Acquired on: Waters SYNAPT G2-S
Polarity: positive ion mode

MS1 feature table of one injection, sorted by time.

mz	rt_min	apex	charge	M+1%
183.188	0.57	1.2e3	-	-
857.601	0.83	6.8e3	-	-
828.119	0.83	6.6e3	3	91
952.780	0.83	6.5e3	-	-
940.002	0.83	6.2e3	-	-
857.304	0.83	5.5e3	-	-
779.545	0.83	5.1e3	-	-
823.626	0.83	5.0e3	-	-
710.101	0.83	4.7e3	-	-
828.623	0.83	3.8e3	-	-
779.728	0.83	3.5e3	-	-
988.756	0.83	2.1e3	-	-
993.547	0.87	6.1e3	-	-
993.746	0.87	4.8e3	-	-
706.248	0.87	4.8e3	-	-
709.813	0.87	4.8e3	-	-
823.791	0.87	4.8e3	-	-
993.349	0.87	4.6e3	-	-
706.104	0.87	4.1e3	-	-
988.350	0.87	4.0e3	-	-
705.965	0.87	4.0e3	-	-
994.149	0.87	3.5e3	-	-
857.804	0.87	2.3e3	-	-
993.948	0.93	4.3e3	-	-
993.145	0.93	2.5e3	-	-
723.756	0.96	6.0e3	-	-
709.956	0.96	4.6e3	-	-
775.524	0.96	3.8e3	-	-
706.392	0.96	3.3e3	-	-
827.953	1.00	3.8e3	3	111
338.343	1.04	1.2e4	-	-
775.451	1.04	4.4e3	-	-
988.155	1.04	3.6e3	-	-
823.460	1.04	3.2e3	2	127
988.554	1.04	2.2e3	-	-
710.232	1.07	1.4e4	1	30
693.202	1.07	7.4e3	-	-
828.281	1.07	4.1e3	-	-
149.017	1.07	3.7e3	-	-
738.263	1.11	3.0e3	-	-
402.362	1.11	2.5e3	-	-
536.177	1.11	2.3e3	-	-
731.162	1.11	2.3e3	-	-
684.224	1.17	1.2e4	1	62
610.201	1.17	8.1e3	1	60
360.366	1.20	3.2e4	1	27
758.249	1.20	1.1e4	1	70
987.954	1.20	3.0e3	-	-
988.748	1.20	2.4e3	-	-
358.370	1.20	1.7e3	-	-
832.273	1.24	7.3e3	1	75
907.298	1.24	4.5e3	-	-
430.395	1.24	2.7e3	-	-
824.121	1.24	2.3e3	-	-
240.230	1.24	2.1e3	-	-
314.342	1.24	1.3e3	-	-
908.295	1.27	4.4e3	1	62
1056.342	1.36	5.7e3	1	39
980.320	1.36	5.5e3	1	86
993.759	1.36	2.2e3	-	-
836.270	1.36	1.5e3	-	-
834.789	1.36	1.4e3	-	-
458.481	1.40	7.3e3	1	31
906.297	1.40	7.0e3	-	-
486.513	1.40	4.3e3	1	46
1055.345	1.40	4.2e3	-	-
1054.344	1.40	3.8e3	-	-
1129.369	1.40	2.8e3	1	103
368.428	1.40	2.7e3	1	26
514.547	1.43	7.1e3	1	38
660.660	1.43	2.0e3	-	-
841.703	1.47	2.0e3	1	46
355.073	1.47	1.9e3	-	-
794.751	1.47	1.7e3	-	-
910.293	1.47	1.6e3	-	-
835.260	1.47	1.5e3	-	-
820.772	1.47	1.3e3	-	-
780.739	1.47	9.5e2	-	-
428.378	1.47	9.3e2	-	-
1128.368	1.50	2.4e3	-	-
808.769	1.50	1.5e3	-	-
984.327	1.50	1.0e3	-	-
429.095	1.50	9.9e2	-	-
535.486	1.50	8.2e2	-	-
694.658	1.50	7.6e2	-	-
788.663	1.50	7.6e2	-	-
523.485	1.53	1.9e3	1	35
846.789	1.53	1.9e3	-	-
815.683	1.53	1.8e3	-	-
855.715	1.53	1.7e3	1	53
801.668	1.53	1.3e3	-	-
549.501	1.53	1.2e3	-	-
836.799	1.53	1.2e3	1	65
509.468	1.53	1.0e3	-	-
846.748	1.53	1.0e3	-	-
641.611	1.53	8.5e2	-	-
327.200	1.53	6.3e2	-	-
1056.347	1.59	3.5e3	-	-
843.716	1.59	2.7e3	1	45
829.700	1.59	2.4e3	-	-
